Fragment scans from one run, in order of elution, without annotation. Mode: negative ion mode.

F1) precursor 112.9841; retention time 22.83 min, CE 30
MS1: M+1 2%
# mz, Relative
63.252, 1
68.994, 100
69.998, 1
71.211, 3
78.186, 1
109.587, 1
110.557, 1
112.984, 5

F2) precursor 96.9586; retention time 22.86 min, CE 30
# mz, Relative
70.969, 1
78.957, 39
79.956, 4
96.958, 100

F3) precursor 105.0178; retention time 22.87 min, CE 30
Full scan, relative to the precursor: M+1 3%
# mz, Relative
59.012, 14
72.054, 4
72.992, 57
75.007, 15
105.018, 100

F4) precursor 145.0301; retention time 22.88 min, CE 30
# mz, Relative
69.161, 7
71.641, 10
82.436, 8
82.823, 8
87.024, 20
101.004, 24
145.030, 100

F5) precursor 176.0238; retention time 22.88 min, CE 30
# mz, Relative
72.992, 7
75.007, 5
78.957, 6
90.932, 1
92.994, 3
100.008, 29
101.004, 100
103.920, 2
117.035, 3
118.965, 6
130.018, 3
130.943, 7
132.034, 3
133.029, 12
145.029, 11
146.026, 79
146.959, 37
147.181, 2
147.963, 4
158.925, 3
174.009, 4

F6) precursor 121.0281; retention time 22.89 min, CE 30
# mz, Relative
52.864, 4
64.351, 4
71.671, 5
91.918, 3
93.708, 4
93.994, 3
121.028, 100

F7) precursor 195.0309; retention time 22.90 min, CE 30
# mz, Relative
61.009, 2
75.007, 2
89.003, 6
92.927, 6
99.089, 1
104.998, 1
116.999, 2
118.898, 2
130.991, 5
146.024, 1
158.845, 2
160.840, 100
165.892, 2
191.002, 1
192.247, 1
193.015, 2
195.030, 2

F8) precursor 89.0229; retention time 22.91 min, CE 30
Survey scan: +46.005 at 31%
# mz, Relative
59.730, 4
60.992, 8
67.315, 4
72.279, 4
72.992, 12
89.023, 100

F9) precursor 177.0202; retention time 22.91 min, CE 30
# mz, Relative
53.975, 1
57.997, 2
78.957, 5
87.025, 1
90.932, 2
92.994, 2
100.008, 14
101.004, 100
102.008, 3
113.000, 2
115.919, 1
118.898, 2
130.018, 1
131.015, 6
132.034, 2
133.031, 15
134.025, 2
141.867, 8
146.026, 37
147.029, 2
158.925, 2
159.877, 2
174.009, 3
175.004, 19
177.019, 10

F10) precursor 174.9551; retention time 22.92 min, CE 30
# mz, Relative
72.992, 17
75.007, 9
83.870, 2
83.971, 1
100.008, 17
101.004, 42
103.919, 4
117.035, 5
118.965, 9
130.018, 2
130.943, 28
132.034, 2
144.010, 2
145.028, 21
146.026, 30
146.959, 100

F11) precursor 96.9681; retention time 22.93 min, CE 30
# mz, Relative
58.943, 2
78.957, 100
79.956, 10
94.100, 2

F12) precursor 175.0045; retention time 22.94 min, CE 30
# mz, Relative
57.898, 2
72.992, 12
75.007, 6
100.008, 22
101.004, 42
103.919, 4
117.035, 3
118.965, 9
130.018, 2
130.943, 32
132.034, 4
145.028, 16
146.026, 44
146.959, 100

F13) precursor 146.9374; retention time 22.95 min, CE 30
# mz, Relative
60.370, 25
69.492, 25
69.671, 22
71.222, 40
82.013, 23
87.924, 44
102.947, 100
103.731, 24

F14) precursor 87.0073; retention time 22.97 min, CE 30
# mz, Relative
59.359, 27
72.933, 33
87.007, 100

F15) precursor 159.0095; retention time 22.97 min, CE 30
# mz, Relative
71.944, 1
97.064, 1
100.008, 6
101.004, 19
114.987, 2
116.002, 1
130.982, 5
131.983, 1
141.867, 1
152.913, 1
159.010, 100

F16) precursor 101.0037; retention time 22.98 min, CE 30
# mz, Relative
50.326, 5
57.033, 8
72.170, 7
91.406, 6
101.004, 100

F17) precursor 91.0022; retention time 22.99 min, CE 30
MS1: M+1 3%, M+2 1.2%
# mz, Relative
71.305, 100
75.230, 46
81.313, 46
88.813, 56

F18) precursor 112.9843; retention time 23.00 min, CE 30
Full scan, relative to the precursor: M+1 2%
# mz, Relative
53.557, 1
61.325, 1
68.994, 100
69.998, 2
70.543, 1
71.852, 2
92.434, 1
112.985, 5

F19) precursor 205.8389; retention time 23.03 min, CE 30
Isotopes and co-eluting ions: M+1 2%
# mz, Relative
53.001, 3
72.992, 5
75.007, 7
80.116, 3
101.004, 12
103.001, 3
117.035, 5
125.872, 77
130.018, 4
131.013, 16
157.862, 100
159.008, 17
160.840, 41
161.849, 39
162.982, 5
176.036, 7
176.973, 8

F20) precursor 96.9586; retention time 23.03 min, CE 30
# mz, Relative
78.957, 39
79.956, 4
96.958, 100

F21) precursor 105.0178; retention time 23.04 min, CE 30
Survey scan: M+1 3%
# mz, Relative
59.012, 18
72.054, 3
72.992, 59
75.007, 14
105.018, 100

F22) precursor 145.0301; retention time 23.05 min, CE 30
# mz, Relative
87.024, 12
101.004, 18
120.119, 5
145.030, 100

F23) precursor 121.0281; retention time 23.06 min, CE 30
# mz, Relative
53.080, 4
53.283, 4
71.644, 7
102.717, 4
106.564, 4
118.744, 4
121.028, 100

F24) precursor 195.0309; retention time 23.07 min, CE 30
# mz, Relative
57.996, 1
61.009, 3
62.924, 1
75.007, 1
89.004, 6
90.019, 1
92.928, 7
116.999, 5
118.898, 1
119.014, 1
130.991, 3
148.919, 1
158.845, 3
160.840, 100
162.838, 2
165.892, 2
190.999, 3
193.015, 2
195.030, 3

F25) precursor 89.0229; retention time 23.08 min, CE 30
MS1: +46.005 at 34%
# mz, Relative
59.012, 6
60.992, 10
63.061, 5
72.992, 7
89.023, 100

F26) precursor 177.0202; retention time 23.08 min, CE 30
# mz, Relative
57.997, 1
71.033, 1
72.992, 1
75.007, 1
78.957, 4
90.932, 2
92.995, 3
100.008, 10
101.004, 100
107.089, 1
113.001, 2
115.919, 2
116.927, 1
118.898, 2
130.018, 2
131.015, 6
132.034, 1
133.029, 13
134.026, 3
141.867, 8
146.026, 31
158.925, 1
159.877, 1
174.009, 2
175.004, 20
177.019, 8

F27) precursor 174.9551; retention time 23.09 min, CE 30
# mz, Relative
72.992, 14
75.008, 10
100.008, 20
101.004, 42
103.919, 4
115.919, 2
117.035, 3
118.965, 7
130.018, 3
130.943, 29
145.029, 21
146.026, 30
146.959, 100

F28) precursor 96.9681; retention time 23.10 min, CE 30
# mz, Relative
72.295, 3
78.957, 100
79.956, 8

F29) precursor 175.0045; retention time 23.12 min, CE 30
# mz, Relative
72.992, 14
75.007, 9
87.024, 2
100.007, 23
101.004, 42
103.919, 2
117.035, 4
118.965, 10
130.018, 3
130.943, 33
132.034, 3
145.029, 19
146.026, 41
146.959, 100

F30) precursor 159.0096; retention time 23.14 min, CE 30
# mz, Relative
72.992, 1
100.008, 6
101.004, 16
102.988, 1
103.128, 1
114.987, 1
116.901, 1
118.906, 1
130.982, 6
131.983, 2
159.010, 100

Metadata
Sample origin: Homo sapiens
Acquired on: Agilent 6545 QTOF
Study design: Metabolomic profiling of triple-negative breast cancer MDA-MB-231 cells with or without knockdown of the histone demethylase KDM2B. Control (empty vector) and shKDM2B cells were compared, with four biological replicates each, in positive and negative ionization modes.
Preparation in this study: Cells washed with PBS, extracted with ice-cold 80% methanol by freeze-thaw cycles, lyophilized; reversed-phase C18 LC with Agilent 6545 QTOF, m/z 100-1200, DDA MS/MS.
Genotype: control (empty vector)
Extract: 80% methanol
Material: breast cancer cells
Strain: MDA-MB-231
Data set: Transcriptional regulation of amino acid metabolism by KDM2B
